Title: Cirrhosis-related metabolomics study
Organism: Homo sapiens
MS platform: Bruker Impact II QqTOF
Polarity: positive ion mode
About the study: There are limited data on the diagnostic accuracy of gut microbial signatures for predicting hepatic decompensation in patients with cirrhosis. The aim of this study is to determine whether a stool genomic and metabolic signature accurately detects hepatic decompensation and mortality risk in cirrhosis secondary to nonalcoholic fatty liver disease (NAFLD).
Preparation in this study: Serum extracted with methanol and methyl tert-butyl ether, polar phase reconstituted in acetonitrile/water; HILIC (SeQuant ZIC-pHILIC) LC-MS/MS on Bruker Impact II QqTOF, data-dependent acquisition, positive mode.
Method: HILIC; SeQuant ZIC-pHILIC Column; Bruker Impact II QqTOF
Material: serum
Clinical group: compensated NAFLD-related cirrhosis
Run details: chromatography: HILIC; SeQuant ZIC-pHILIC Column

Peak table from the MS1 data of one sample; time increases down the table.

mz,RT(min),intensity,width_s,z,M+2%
130.090,8.03,6.1e4,12,1,-
187.076,8.08,4.0e4,17,1,-
373.142,8.08,5.9e3,12,-,-
261.186,8.13,3.6e4,12,1,-
118.090,8.17,1.3e6,15,1,1
235.170,8.17,1.2e5,12,1,-
182.107,8.17,2.0e4,12,-,-
204.092,8.17,2.9e3,15,-,-
245.083,8.27,5.2e3,12,-,-
434.164,8.32,1.0e4,26,1,33
258.114,8.32,6.7e3,14,-,-
130.090,8.37,3.2e4,14,-,-
84.084,8.37,2.9e3,11,-,-
160.101,8.65,7.4e4,11,1,-
138.059,8.65,2.1e4,11,1,-
104.074,8.75,7.0e4,12,-,-
146.085,8.75,5.1e4,12,1,-
655.206,8.75,2.9e4,15,1,11
431.173,8.75,1.6e4,12,-,-
134.031,8.75,7.1e3,15,-,-
461.130,8.75,4.7e3,12,1,-
473.184,8.75,4.5e3,12,-,-
152.075,8.80,2.1e5,21,1,1
345.135,8.80,1.7e5,21,1,3
328.108,8.80,1.3e5,21,1,4
388.141,8.80,9.4e3,21,1,-
672.232,8.80,4.2e3,15,1,-
110.063,8.80,3.3e3,21,-,-
493.189,8.90,1.5e5,12,1,5
168.073,8.90,2.8e3,40,-,-
166.091,8.95,6.7e5,15,1,1
120.085,8.95,3.4e5,15,1,-
149.064,8.95,1.7e4,15,1,-
103.058,8.95,8.6e3,15,1,-
107.053,8.95,3.8e3,18,-,-
443.173,9.00,7.3e4,15,1,5
229.160,9.00,1.1e4,18,1,-
131.053,9.00,8.7e3,15,-,-
116.074,9.05,1.6e6,15,1,-
70.068,9.05,9.6e4,15,1,-
212.100,9.05,5.1e4,35,1,6
231.140,9.05,1.2e4,9,-,-
327.165,9.05,8.7e3,15,-,-
138.057,9.05,3.7e3,12,-,-
271.080,9.19,3.4e4,18,1,5
148.101,9.19,1.9e4,12,1,-
269.065,9.19,3.2e3,18,-,-
74.026,9.24,3.9e3,15,-,-
434.164,9.24,3.8e3,21,1,31
132.106,9.29,1.2e6,18,1,1
86.099,9.29,5.4e5,18,1,-
150.063,9.29,1.8e5,12,1,5
133.036,9.29,4.5e4,12,1,4
104.056,9.29,3.1e4,12,1,5
130.090,9.29,3.1e4,12,1,7
119.020,9.29,1.6e4,12,-,-
312.171,9.29,1.0e4,21,-,-
136.047,9.29,5.5e3,12,-,-
102.058,9.29,4.2e3,12,-,-
500.222,9.29,3.6e3,15,-,-
459.204,9.29,3.3e3,18,1,-
542.353,9.29,3.2e3,18,-,-
189.128,9.34,3.9e4,12,-,-
760.593,9.34,5.4e3,27,1,13
126.095,9.34,3.3e3,12,-,-
223.098,9.39,5.5e4,12,1,-
354.193,9.39,2.8e4,12,1,-
192.070,9.39,6.3e3,15,1,-
782.579,9.39,4.3e3,27,1,-
786.609,9.39,3.8e3,24,1,-
784.592,9.39,3.5e3,24,-,-
209.097,9.44,1.9e4,15,1,-
703.583,9.44,1.1e4,24,1,15
758.578,9.44,6.3e3,27,1,-
583.236,9.44,4.3e3,12,1,-
294.160,9.44,3.8e3,18,-,-
118.090,9.49,1.1e6,12,1,-
72.084,9.49,3.4e5,12,-,-
258.116,9.49,8.1e4,12,1,-
418.169,9.49,2.8e4,9,-,-
134.085,9.49,3.3e3,18,-,-
114.070,9.54,7.0e5,9,-,-
205.102,9.54,3.9e5,9,-,-
182.086,9.54,3.3e5,9,1,-
188.075,9.54,2.5e5,9,1,-
246.212,9.54,1.4e5,12,-,-
198.102,9.54,1.1e5,15,1,1
165.059,9.54,7.0e4,9,-,-
136.080,9.54,5.5e4,9,-,-
180.091,9.54,4.9e4,15,1,-
104.074,9.54,4.0e4,15,-,-
163.065,9.54,2.3e4,18,-,-
145.054,9.54,1.3e4,15,-,-
146.064,9.54,1.2e4,9,-,-
144.085,9.54,6.4e3,15,-,-
86.074,9.54,4.1e3,15,-,-
241.161,9.54,3.7e3,9,-,-
162.081,9.59,5.9e3,15,-,-
85.032,9.59,5.3e3,15,-,-
118.126,9.59,3.1e3,11,-,-
97.032,9.59,3.0e3,15,-,-
132.081,9.64,1.9e5,17,1,-
263.151,9.64,4.7e3,7,-,-
104.110,9.69,1.4e6,11,1,-
207.212,9.69,3.4e4,5,-,-
227.095,9.77,3.5e3,9,-,-
129.070,9.78,4.2e4,9,1,-
203.058,9.78,2.1e4,24,1,-
383.122,9.78,6.7e3,15,1,-
90.058,9.82,2.2e5,9,1,-
180.091,9.82,4.4e4,15,-,-
166.058,9.82,1.7e4,12,1,-
205.112,9.82,1.6e4,9,-,-
145.054,9.82,1.2e4,15,1,-
270.124,9.82,1.1e4,9,-,-
187.101,9.82,7.4e3,12,-,-
169.091,9.82,5.3e3,12,-,-
127.043,9.82,4.1e3,15,-,-
123.085,9.82,3.1e3,12,-,-
126.107,9.82,2.8e3,12,-,-
169.040,9.92,3.4e4,12,-,-
134.086,9.92,1.0e4,12,-,-
120.069,9.97,1.4e5,12,1,1
74.063,9.97,2.1e4,15,-,-
168.081,10.02,3.9e4,12,1,-
102.059,10.02,2.1e4,15,-,-
142.052,10.07,8.7e3,9,-,-
213.079,10.07,5.9e3,8,-,-
169.063,10.15,1.4e4,13,-,-
147.081,10.19,5.0e5,13,1,1
130.054,10.19,3.0e5,13,1,1
101.075,10.19,1.4e4,13,-,-
84.047,10.19,1.2e4,13,-,-
118.065,10.29,2.0e4,14,-,-
605.072,10.29,1.1e4,21,-,-
223.098,10.29,3.0e3,12,-,-
76.042,10.34,7.4e4,12,-,-
713.076,10.34,2.0e4,21,1,75
711.079,10.34,1.5e4,21,1,-
212.101,10.34,1.2e4,17,-,-
607.069,10.34,1.1e4,21,1,49
203.058,10.34,8.7e3,12,-,-
658.075,10.34,8.6e3,21,1,102
717.069,10.34,8.2e3,21,1,42
606.070,10.34,8.0e3,18,-,-
709.081,10.34,7.9e3,21,1,-
185.086,10.34,6.9e3,12,-,-
662.068,10.34,6.2e3,21,-,-
203.097,10.34,5.3e3,12,-,-
604.074,10.34,5.2e3,21,-,-
603.074,10.34,5.0e3,21,-,-
656.077,10.34,4.9e3,18,-,-
793.580,10.34,4.6e3,18,1,64
792.581,10.34,4.0e3,18,-,-
179.046,10.34,3.7e3,15,-,-
552.070,10.34,3.3e3,15,-,-
221.108,10.34,3.2e3,9,-,-
276.150,10.34,3.2e3,17,-,-
791.582,10.34,3.2e3,18,-,-
497.068,10.34,3.2e3,21,-,-
446.062,10.34,3.1e3,18,-,-
664.067,10.34,3.0e3,21,-,-
141.059,10.39,5.4e3,12,-,-
115.091,10.39,4.7e3,15,-,-
499.065,10.39,3.7e3,21,-,-
177.048,10.39,3.2e3,18,-,-
130.113,10.44,5.7e5,15,1,-
126.026,10.44,1.3e4,12,-,-
113.086,10.44,5.2e3,15,-,-
115.043,10.44,5.0e3,12,-,-
88.090,10.44,3.0e3,12,-,-
176.108,10.48,7.6e4,12,1,-
159.081,10.48,5.7e4,12,1,-
133.065,10.48,1.9e4,12,-,-
113.075,10.48,3.8e3,9,-,-
148.065,10.59,7.0e5,12,1,1
130.054,10.59,1.6e5,12,1,-
102.058,10.59,5.7e4,15,1,-
84.047,10.59,2.7e4,12,-,-
131.038,10.59,3.0e3,12,-,-
292.108,10.59,2.8e3,20,1,-
106.054,10.63,2.6e4,18,1,-
170.047,10.63,6.3e3,19,-,-
310.120,10.68,1.1e4,20,1,10
280.145,10.68,9.7e3,39,1,-
223.098,10.68,7.9e3,16,1,-
294.161,10.68,7.3e3,39,1,-
196.066,10.68,7.1e3,12,-,-
262.135,10.68,4.9e3,22,-,-
145.054,10.68,3.2e3,9,-,-
288.081,10.68,2.8e3,9,-,-
234.103,10.73,5.0e3,13,-,-
252.114,10.73,3.7e3,18,-,-
263.091,10.78,2.8e3,12,-,-
134.049,10.81,7.3e3,12,-,-
116.038,10.81,2.8e3,13,-,-
383.122,10.93,4.8e3,8,1,-
198.102,10.93,3.2e3,9,-,-
203.058,10.96,8.5e3,9,1,-
98.979,11.14,3.2e3,41,-,-
241.037,12.11,3.9e3,16,-,-
110.075,12.61,5.7e3,58,-,-
111.059,12.61,3.7e3,113,-,-
178.064,12.64,3.7e3,50,-,-
156.081,12.72,3.3e4,62,1,-
170.097,12.72,1.5e4,30,-,-
315.238,12.81,3.8e3,12,1,-
133.032,12.82,1.3e4,8,-,-
310.199,12.82,2.8e3,10,-,-
170.097,12.99,1.5e4,35,-,-
178.064,13.16,3.3e3,62,-,-
189.165,14.53,4.2e3,20,-,-
203.156,14.54,8.0e3,22,-,-
161.133,15.39,7.1e3,15,-,-
83.025,15.76,3.1e3,70,-,-
309.172,15.81,4.9e3,21,-,-
147.117,16.19,2.1e5,17,1,1
130.090,16.19,7.3e4,17,1,-
84.084,16.19,8.5e3,17,1,-
129.106,16.19,3.9e3,17,-,-
293.224,16.22,6.3e3,18,1,-
169.100,16.22,4.8e3,21,-,-
133.102,16.64,5.7e4,18,1,1
116.075,16.64,3.2e4,17,-,-
115.091,16.64,9.6e3,16,-,-
265.193,16.64,3.3e3,16,1,-
155.084,16.64,3.1e3,19,-,-
70.068,16.72,3.5e3,16,-,-
83.025,16.93,2.8e3,25,-,-
175.124,17.04,7.0e4,20,1,1
197.106,17.14,1.3e4,15,1,-
486.984,17.14,6.1e3,12,-,-
568.987,17.14,3.4e3,15,-,-
404.980,17.14,2.8e3,12,-,-
383.095,17.19,4.1e3,21,-,-
650.992,17.19,3.0e3,18,-,-
814.998,17.19,2.7e3,30,-,-
219.089,17.24,1.1e4,21,1,-
706.010,17.29,3.6e3,50,2,-
870.016,17.29,2.9e3,50,2,-
500.999,17.34,3.2e4,56,-,-
172.984,17.34,1.3e4,56,-,-
90.980,17.34,7.2e3,62,-,-
666.010,17.34,3.8e3,53,-,-
747.011,17.39,1.6e4,53,1,-
583.003,17.44,2.1e4,59,-,-
672.518,17.44,3.3e3,44,2,-
418.996,17.49,2.1e4,56,-,-
713.017,17.49,1.2e4,44,1,-
638.524,17.49,6.4e3,36,2,-
1000.032,17.49,5.5e3,36,1,-
836.524,17.49,5.3e3,41,1,-
336.992,17.49,5.0e3,56,-,-
590.012,17.49,2.7e3,47,-,-
515.015,17.54,3.6e5,38,1,3
597.019,17.54,1.8e5,41,1,4
351.008,17.54,1.1e5,41,1,2
761.027,17.54,8.9e4,38,1,6
843.030,17.54,5.8e4,38,1,6
925.034,17.54,2.9e4,32,1,6
720.026,17.54,2.5e4,35,1,2
665.007,17.54,1.9e4,53,-,-
829.014,17.54,1.4e4,50,1,9
795.021,17.54,1.2e4,41,2,-
754.019,17.54,1.2e4,44,1,-
720.527,17.54,9.8e3,38,1,-
966.036,17.54,9.7e3,32,1,-
843.532,17.54,9.2e3,32,2,-
187.015,17.54,8.8e3,23,-,-
679.525,17.54,8.5e3,35,1,-
672.015,17.54,8.5e3,44,1,-
918.027,17.54,8.1e3,38,1,-
911.018,17.54,6.9e3,50,1,-
925.537,17.54,6.7e3,30,2,-
993.021,17.54,6.0e3,47,1,12
713.520,17.54,4.7e3,44,-,-
959.530,17.54,3.4e3,38,1,-
269.005,17.59,1.0e6,38,1,1
187.000,17.59,7.6e5,41,1,1
433.012,17.59,3.3e5,38,1,2
679.023,17.59,1.2e5,38,1,4
802.029,17.59,2.3e4,32,2,-
884.032,17.59,1.6e4,32,1,5
81.034,17.59,1.4e4,65,-,-
105.008,17.59,1.2e4,41,-,-
836.024,17.59,1.1e4,41,1,-
761.528,17.59,1.1e4,35,1,-
884.533,17.59,7.3e3,32,1,-
959.029,17.59,6.7e3,38,-,-
966.537,17.59,5.5e3,33,1,-
754.521,17.59,5.4e3,44,1,-
918.529,17.59,3.6e3,44,1,-
104.996,17.64,9.1e5,53,1,1
254.989,17.64,3.9e4,50,1,2
638.022,17.64,1.6e4,38,1,-
877.025,17.64,8.9e3,38,2,-
631.014,17.64,6.6e3,47,1,-
123.007,17.64,5.8e3,50,-,-
1000.532,17.64,3.8e3,32,1,-
502.004,17.78,4.7e3,56,-,-
788.013,17.78,3.9e3,50,1,-
584.007,17.78,3.7e3,56,-,-
694.996,18.02,1.1e4,15,1,-
777.001,18.02,7.2e3,18,1,-
859.002,18.02,4.8e3,18,1,-
762.988,18.02,4.7e3,21,-,-
844.988,18.02,3.2e3,15,-,-
284.978,18.07,5.0e4,21,1,8
120.970,18.07,4.5e4,26,1,10
202.975,18.07,3.7e4,23,1,9
530.990,18.07,2.7e4,21,1,11
448.986,18.07,2.5e4,23,1,12
612.993,18.07,1.7e4,18,1,-
366.982,18.07,1.4e4,21,1,13
516.975,18.07,8.7e3,23,1,16
270.963,18.07,7.1e3,29,-,-
434.970,18.07,6.6e3,23,1,-
680.981,18.07,6.0e3,21,-,-
546.964,18.12,1.3e4,21,1,17
628.967,18.12,8.2e3,21,1,22
598.978,18.12,6.7e3,23,1,14
710.971,18.12,4.7e3,18,1,-
696.957,18.12,3.9e3,21,1,-
792.975,18.12,3.8e3,18,-,-
300.953,18.17,1.5e4,27,1,15
218.949,18.17,1.3e4,30,1,19
464.960,18.17,1.1e4,23,1,20
382.956,18.17,6.5e3,23,1,17
532.948,18.22,7.5e3,23,1,18
562.938,18.22,5.2e3,23,1,26
450.945,18.22,4.4e3,27,-,-
480.934,18.22,4.4e3,24,-,-
614.951,18.22,4.2e3,23,1,-
630.925,18.22,3.4e3,21,-,-
644.941,18.22,3.3e3,21,1,-
286.937,18.27,4.3e3,30,-,-
136.945,18.32,6.4e4,34,1,15
548.923,18.32,4.0e3,18,1,27
398.931,18.32,3.2e3,23,-,-
316.927,18.37,5.8e3,24,-,-
466.919,18.37,3.0e3,23,-,-
302.910,18.37,2.8e3,24,-,-
234.923,18.43,3.8e3,24,-,-
122.929,18.52,7.0e3,29,-,-
118.091,22.66,3.8e3,434,-,-
83.025,23.84,7.2e3,490,-,-
315.239,27.52,1.7e4,12,1,-
311.208,27.52,1.6e4,12,1,-
329.218,27.52,1.5e4,12,1,-
228.202,27.69,7.2e3,63,-,-
621.404,27.72,1.1e4,8,1,23
641.431,27.72,7.3e3,8,1,-
637.398,27.72,3.6e3,8,1,-
625.435,27.72,2.9e3,8,-,-
622.407,27.90,3.6e3,13,-,-
73.068,29.37,2.8e3,67,-,-
